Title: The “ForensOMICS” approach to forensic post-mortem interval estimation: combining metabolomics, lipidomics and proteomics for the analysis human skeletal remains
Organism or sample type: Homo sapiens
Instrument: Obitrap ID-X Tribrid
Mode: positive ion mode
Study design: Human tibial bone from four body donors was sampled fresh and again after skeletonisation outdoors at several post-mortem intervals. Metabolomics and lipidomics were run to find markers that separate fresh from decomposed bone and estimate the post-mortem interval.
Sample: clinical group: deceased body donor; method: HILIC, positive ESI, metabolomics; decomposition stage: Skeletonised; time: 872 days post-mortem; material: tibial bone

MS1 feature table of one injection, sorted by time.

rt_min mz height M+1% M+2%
4.71 243.1696 1.2e5 - -
4.72 365.1428 5.3e4 - -
4.73 187.1799 2.0e5 - -
4.73 355.1605 1.1e5 - -
4.73 377.1429 1.0e5 - -
4.73 172.1691 7.0e4 - -
4.75 203.0343 6.0e4 - -
4.76 174.1483 2.7e5 11 -
4.76 270.1440 4.2e4 - -
4.76 181.0523 1.7e5 - -
4.76 514.2259 4.0e4 - -
4.76 225.0162 3.9e4 - -
4.78 293.1212 2.7e5 13 -
4.78 211.1071 1.2e5 - -
4.78 183.0758 4.4e4 - -
4.79 492.2443 2.1e5 27 -
4.79 254.1127 1.5e5 13 -
4.79 271.1393 4.8e4 - -
4.82 152.0701 4.3e4 - -
4.83 136.0613 2.8e5 - -
4.84 508.9931 5.5e4 - -
4.85 351.1632 1.3e5 - -
4.85 196.1326 5.9e4 - -
4.85 311.1703 5.3e4 - -
4.85 539.7167 4.1e4 - -
4.86 188.0700 1.5e5 18 -
4.86 442.2287 4.7e4 - -
4.87 329.1809 4.4e5 21 -
4.87 194.1169 1.8e5 - -
4.87 612.7590 4.6e4 - -
4.88 326.3771 2.3e5 - -
4.88 816.6382 1.8e5 - -
4.88 578.0768 1.5e5 - -
4.88 312.1544 9.8e4 - -
4.88 349.1826 8.6e4 - -
4.88 305.1562 8.4e4 - -
4.88 646.9685 6.0e4 - -
4.88 261.1302 5.8e4 - -
4.88 640.4020 4.1e4 - -
4.88 864.0362 3.8e4 - -
4.90 126.0545 3.6e5 - -
4.90 183.1122 1.2e5 - -
4.90 228.1014 4.8e4 - -
4.91 330.1651 4.1e4 - -
4.92 158.1535 2.5e5 10 -
4.92 187.1799 3.9e4 - -
4.93 267.1056 1.2e5 - -
4.94 174.1232 2.6e5 - -
4.94 563.4014 1.8e5 - -
4.94 252.0948 1.4e5 - -
4.94 279.1695 9.1e4 - -
4.94 218.1381 8.9e4 - -
4.94 228.0971 5.9e4 - -
4.94 245.1852 4.8e4 - -
4.95 212.1024 6.7e4 - -
4.96 184.0633 5.0e5 4 5
4.96 206.0452 1.4e5 - -
4.99 129.1018 5.4e4 - -
5.02 360.2373 1.0e5 - -
5.02 489.3132 1.0e5 39 -
5.02 553.7234 9.5e4 - -
5.02 170.1170 9.0e4 - -
5.02 735.0206 5.8e4 - -
5.02 512.4143 5.5e4 - -
5.02 640.7372 5.4e4 - -
5.02 202.1432 4.4e4 - -
5.02 543.3386 4.2e4 - -
5.02 528.9058 4.2e4 - -
5.02 270.1439 4.1e4 - -
5.02 437.2349 3.9e4 - -
5.06 173.4619 8.8e4 - -
5.06 427.2290 4.5e4 - -
5.09 514.2257 1.4e5 27 -
5.09 478.1896 1.1e5 23 -
5.09 240.0269 8.9e4 - -
5.11 456.2080 7.9e4 - -
5.12 475.2175 5.3e4 - -
5.12 666.4668 5.0e4 - -
5.12 519.0409 4.0e4 - -
5.12 864.0359 3.8e4 - -
5.14 159.0272 2.6e5 - -
5.14 580.4276 1.3e5 - -
5.14 173.4586 8.8e4 - -
5.14 640.4019 5.6e4 - -
5.14 627.1000 4.5e4 - -
5.14 143.1174 4.1e4 - -
5.14 697.4385 4.0e4 - -
5.15 469.8616 6.4e4 - -
5.15 185.1278 6.2e4 - -
5.15 168.0737 6.2e4 - -
5.15 622.3935 5.5e4 - -
5.15 946.1505 5.0e4 - -
5.15 230.1743 4.9e4 - -
5.15 341.1808 4.7e4 - -
5.15 885.5468 4.5e4 - -
5.15 628.3820 4.1e4 - -
5.15 236.0942 3.9e4 - -
5.16 534.3860 6.4e4 - -
5.19 136.0477 5.8e4 - -
5.21 293.1211 1.0e5 - -
